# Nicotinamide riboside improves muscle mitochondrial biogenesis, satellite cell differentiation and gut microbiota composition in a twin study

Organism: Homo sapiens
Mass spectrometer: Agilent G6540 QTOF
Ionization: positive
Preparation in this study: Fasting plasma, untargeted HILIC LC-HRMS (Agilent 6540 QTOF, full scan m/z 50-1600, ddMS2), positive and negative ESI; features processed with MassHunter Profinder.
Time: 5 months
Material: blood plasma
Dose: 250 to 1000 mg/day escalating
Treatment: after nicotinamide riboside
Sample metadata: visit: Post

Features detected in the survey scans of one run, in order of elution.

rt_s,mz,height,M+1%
331,527.437,5.0e2,-
331,195.185,4.1e2,-
331,220.031,1.6e3,-
331,80.948,1.5e3,-
331,266.173,1.0e3,-
331,546.488,4.5e2,-
331,381.340,4.0e2,-
332,161.093,1.7e3,-
332,376.299,7.9e2,-
332,226.160,5.4e2,-
332,390.107,5.1e2,-
332,182.985,5.1e2,-
332,265.026,5.0e2,-
332,414.087,4.1e2,-
332,391.103,2.0e3,-
332,239.150,7.6e2,-
332,407.077,5.2e2,-
332,202.068,5.0e2,-
333,250.180,7.2e2,-
333,150.112,6.2e2,-
333,362.330,5.7e2,-
333,263.074,5.6e2,-
334,243.288,4.4e2,-
334,557.443,4.1e2,-
334,780.633,3.8e2,-
334,251.184,7.7e2,-
334,237.232,4.9e2,-
335,295.000,1.7e3,-
335,463.979,1.1e3,-
335,143.081,8.9e2,-
335,584.474,7.1e2,-
335,251.037,2.1e3,-
335,441.996,1.5e3,-
335,316.983,1.4e3,-
335,128.018,1.0e3,-
335,588.993,8.6e2,-
335,567.011,8.0e2,-
335,208.134,6.5e2,-
335,203.103,5.9e2,-
336,278.125,1.4e3,-
336,382.379,1.0e3,-
336,143.048,6.9e2,-
336,610.974,6.2e2,-
336,572.234,4.6e2,-
336,311.313,4.4e2,-
337,139.122,1.0e3,-
337,272.232,5.5e2,-
337,392.288,4.2e2,-
338,250.175,5.5e2,-
339,251.184,7.9e2,-
339,109.076,5.6e2,-
339,155.082,5.1e2,-
339,450.317,4.9e2,-
339,679.511,4.7e2,-
340,294.939,1.7e3,-
340,199.129,1.6e3,26
340,362.925,1.1e3,-
340,216.921,8.3e2,-
340,336.314,7.4e2,-
340,416.212,4.2e2,-
340,559.518,4.0e2,-
340,90.976,1.5e3,-
340,158.964,1.4e3,-
340,203.054,1.3e3,-
340,430.915,1.3e3,-
340,144.063,1.1e3,-
340,360.324,1.0e3,-
340,213.141,5.7e2,-
340,266.223,5.2e2,-
340,361.017,4.3e2,-
340,414.268,4.0e2,-
341,250.179,1.1e3,-
341,133.982,7.0e2,-
341,156.113,5.5e2,-
341,256.175,5.5e2,-
341,80.947,5.2e2,-
341,161.128,4.8e2,-
342,189.124,1.5e3,-
342,707.490,6.4e2,-
342,160.095,4.3e2,-
342,391.341,4.3e2,-
342,166.122,4.0e2,-
342,231.170,9.5e2,-
342,272.231,5.9e2,-
342,114.055,5.8e2,-
342,383.395,5.3e2,-
342,235.131,4.8e2,-
343,237.233,6.1e2,-
343,428.385,4.4e2,-
343,295.213,4.3e2,-
343,538.539,4.1e2,-
343,239.147,6.2e2,-
343,234.221,4.5e2,-
344,784.527,8.0e2,58
344,317.056,6.4e2,-
344,146.080,5.6e2,-
344,300.201,4.1e2,-
345,105.954,1.3e3,-
345,56.049,1.1e3,-
345,155.119,5.2e2,-
345,114.090,5.0e2,-
345,363.310,4.3e2,-
345,244.189,6.0e2,-
345,134.965,5.4e2,-
345,145.985,5.1e2,-
345,182.081,4.7e2,-
346,439.382,8.7e2,-
346,143.117,6.9e2,-
346,137.070,4.3e2,-
346,243.287,6.2e2,-
346,203.064,5.6e2,-
347,136.048,1.6e3,-
347,114.065,1.4e3,-
347,570.462,9.8e2,-
347,249.156,9.0e2,-
347,794.522,5.5e2,-
347,87.055,4.6e2,-
347,143.153,4.1e2,-
348,262.038,8.1e2,-
348,195.185,7.5e2,-
348,159.113,1.7e3,-
348,312.325,6.3e2,-
348,317.060,5.6e2,-
348,409.372,4.8e2,-
348,191.137,4.8e2,-
350,212.104,1.3e3,-
350,148.096,5.1e2,-
350,244.166,4.1e2,-
350,180.086,1.6e3,-
350,129.101,9.8e2,-
350,203.103,9.1e2,-
350,56.049,9.0e2,-
350,138.057,6.6e2,-
350,428.382,5.3e2,-
350,664.453,4.9e2,-
350,209.136,4.3e2,-
350,181.134,4.2e2,-
351,86.060,1.8e3,-
351,427.391,1.1e3,-
351,161.094,7.8e2,-
351,124.039,4.4e2,-
351,110.027,9.3e2,-
351,114.055,6.9e2,-
351,142.097,6.8e2,-
351,752.503,5.9e2,-
351,125.985,4.8e2,-
351,497.419,4.8e2,-
351,428.387,4.4e2,-
351,229.197,4.0e2,-
351,114.091,3.9e2,-
352,227.174,9.5e2,-
352,211.104,8.7e2,-
352,272.232,5.7e2,-
352,309.225,4.2e2,-
353,190.123,5.0e2,-
353,311.310,4.3e2,-
353,707.494,4.2e2,-
353,708.498,4.0e2,-
353,196.126,3.9e2,-
353,541.450,3.9e2,-
353,157.170,1.7e3,-
353,350.326,1.2e3,-
353,325.200,5.3e2,-
353,242.221,4.3e2,-
353,137.069,3.9e2,-
353,214.181,3.8e2,-
354,425.368,6.1e2,-
354,127.086,4.2e2,-
354,173.030,8.6e2,-
354,439.387,5.7e2,-
354,246.146,4.8e2,-
355,308.295,7.4e2,-
355,513.419,5.1e2,-
356,133.078,5.7e2,-
356,435.321,7.9e2,-
356,146.081,5.8e2,-
356,148.112,5.4e2,-
357,663.454,1.4e3,-
357,129.101,9.9e2,-
357,149.023,8.1e2,-
357,436.342,7.0e2,-
357,261.144,6.7e2,-
357,279.162,5.2e2,-
357,333.299,5.0e2,-
357,282.280,4.4e2,-
357,380.337,1.2e3,-
357,239.149,6.5e2,-
357,237.169,6.5e2,-
357,453.400,4.0e2,-
358,310.311,1.7e3,-
358,210.161,7.6e2,-
358,378.325,6.3e2,-
358,708.508,6.2e2,-
358,369.130,5.7e2,-
358,232.130,5.2e2,-
358,644.493,4.5e2,-
358,155.118,4.2e2,-
359,164.029,1.5e3,-
359,159.113,1.4e3,-
359,176.104,1.2e3,-
359,527.433,7.5e2,40
359,197.090,7.3e2,-
359,295.210,5.3e2,-
359,358.370,4.3e2,-
359,156.113,3.9e2,-
359,189.087,9.5e2,-
359,171.077,7.9e2,-
359,212.145,7.6e2,-
359,394.165,7.4e2,-
359,233.043,7.1e2,-
359,84.044,6.6e2,-
359,411.093,6.1e2,-
359,336.320,5.6e2,-
359,416.145,5.5e2,-
359,114.065,5.1e2,-
359,162.076,5.1e2,-
359,409.368,5.0e2,-
360,173.092,1.3e3,-
360,384.346,9.1e2,-
360,116.071,6.9e2,-
360,184.071,6.4e2,-
361,565.566,5.4e2,-
361,145.076,3.9e2,-
361,157.134,3.9e2,-
361,316.316,3.9e2,-
361,312.363,7.1e2,-
361,208.134,5.9e2,-
361,290.282,4.0e2,-
362,161.091,6.1e2,-
362,708.499,4.9e2,-
362,675.677,4.0e2,-
363,527.437,7.8e2,-
363,276.196,6.0e2,-
363,311.311,5.9e2,-
363,182.962,5.8e2,-
363,182.985,5.7e2,-
363,109.076,5.1e2,-
364,125.107,1.8e3,-
364,266.222,6.1e2,-
364,538.539,4.6e2,-
364,614.484,7.6e2,-
364,203.110,5.1e2,-
365,244.192,9.3e2,-
365,262.129,7.4e2,-
365,148.096,4.1e2,-
365,664.458,7.2e2,-
365,317.056,6.9e2,-
365,90.935,5.1e2,-
365,189.087,4.9e2,-
365,250.177,4.8e2,-
365,428.381,4.1e2,-
366,512.415,1.5e3,-
366,382.378,1.3e3,-
366,243.133,4.6e2,-
366,395.169,4.5e2,-
367,188.092,7.0e2,-
367,141.066,6.1e2,-
367,541.447,5.7e2,-
367,210.161,5.6e2,-
367,138.056,4.9e2,-
367,105.042,4.6e2,-
367,198.160,1.2e3,-
367,452.394,1.2e3,-
367,316.321,5.7e2,-
367,155.081,5.7e2,-
367,79.989,4.2e2,-
368,367.150,1.4e3,-
368,413.267,6.0e2,-
368,141.959,4.8e2,-
368,378.320,3.9e2,-
368,284.295,1.3e3,-
368,436.337,7.7e2,-
369,159.114,8.3e2,-
369,469.393,4.7e2,-
369,125.986,4.7e2,-
369,428.341,4.4e2,-
370,152.037,7.8e2,-
370,436.343,6.9e2,-
370,600.468,6.6e2,-
370,311.314,6.1e2,-
370,203.063,5.9e2,-
370,707.489,5.0e2,-
370,165.111,4.8e2,-
370,229.198,4.6e2,-
370,277.911,4.3e2,-
370,272.233,6.3e2,-
370,226.177,4.7e2,-
372,382.379,9.5e2,-
372,158.964,6.6e2,-
372,289.292,4.0e2,-
372,395.357,7.6e2,-
372,336.322,7.4e2,-
372,182.986,6.6e2,-
372,181.132,4.9e2,-
372,195.186,4.3e2,-
373,428.336,5.2e2,-
373,454.370,3.9e2,-
373,185.129,4.9e2,-
373,679.515,4.1e2,-
374,132.102,1.9e3,-
374,383.398,8.4e2,-
375,109.075,6.3e2,-
375,213.198,4.2e2,-
375,453.397,5.4e2,-
375,116.070,4.8e2,-
376,122.054,9.5e2,-
376,168.123,8.0e2,-
376,223.990,6.9e2,-
376,227.174,5.7e2,-
376,339.345,1.7e3,-
376,439.382,9.6e2,-
376,123.055,5.1e2,-
376,152.117,4.2e2,-
377,497.422,4.1e2,-
378,483.410,1.1e3,-
378,309.987,7.6e2,-
378,90.935,4.8e2,-
378,151.048,1.2e3,-
378,682.158,7.7e2,-
378,537.093,5.9e2,-
378,371.047,5.8e2,-
379,184.145,2.1e3,-
379,369.047,2.0e3,-
379,514.109,1.9e3,38
379,346.058,1.8e3,-
379,331.093,1.5e3,-
379,488.131,1.3e3,-
379,152.032,1.1e3,-
379,510.113,1.1e3,-
379,337.109,8.8e2,-
379,809.522,7.7e2,-
379,494.010,6.0e2,-
379,546.488,5.6e2,-
379,225.135,5.0e2,-
379,199.130,4.9e2,-
379,112.039,4.6e2,-
379,289.294,4.1e2,-
379,102.055,3.9e2,-
379,129.066,7.3e2,-
379,212.143,7.0e2,-
379,499.143,6.8e2,-
379,349.064,4.9e2,-
379,416.148,4.8e2,-
379,643.274,4.5e2,-
379,205.120,4.4e2,-
379,210.077,4.3e2,-
381,336.314,6.8e2,-
381,780.636,5.9e2,-
381,237.232,5.4e2,-
381,242.021,4.3e2,-
381,513.421,3.9e2,-
381,312.361,5.2e2,-
381,257.224,4.3e2,-
382,600.464,5.8e2,-
382,644.496,4.6e2,-
382,170.128,4.2e2,-
382,794.646,4.0e2,-
383,190.119,1.6e3,-
383,104.071,1.5e3,-
383,227.176,7.4e2,-
383,351.329,4.2e2,-
383,451.051,4.1e2,-
383,664.453,5.6e2,-
383,391.338,5.3e2,-
383,223.991,5.2e2,-
383,251.184,5.0e2,-
383,515.065,4.6e2,-
383,679.509,4.4e2,-
383,541.448,4.3e2,-
384,493.083,9.3e2,-
384,285.300,6.3e2,-
384,390.979,5.8e2,-
384,141.066,5.2e2,-
384,145.076,4.3e2,-
384,111.055,4.2e2,-
384,222.113,1.1e3,-
384,380.340,7.1e2,-
384,116.034,6.4e2,-
384,500.043,5.2e2,-
384,367.003,4.9e2,-
384,363.312,4.2e2,-
385,478.064,2.1e3,-
385,364.341,1.0e3,-
385,736.990,7.4e2,-
385,1082.998,5.7e2,-
385,428.385,4.1e2,-
385,157.135,4.0e2,-
385,203.064,4.0e2,-
386,824.073,1.7e3,54
386,1405.018,1.1e3,118
386,876.522,6.7e2,-
386,199.132,6.2e2,-
386,730.978,5.0e2,-
386,132.066,1.0e3,-
386,1062.018,9.8e2,-
386,425.367,5.2e2,-
386,1394.516,4.5e2,-
386,746.951,4.4e2,-
386,1221.524,4.1e2,60
387,1436.955,1.9e3,96
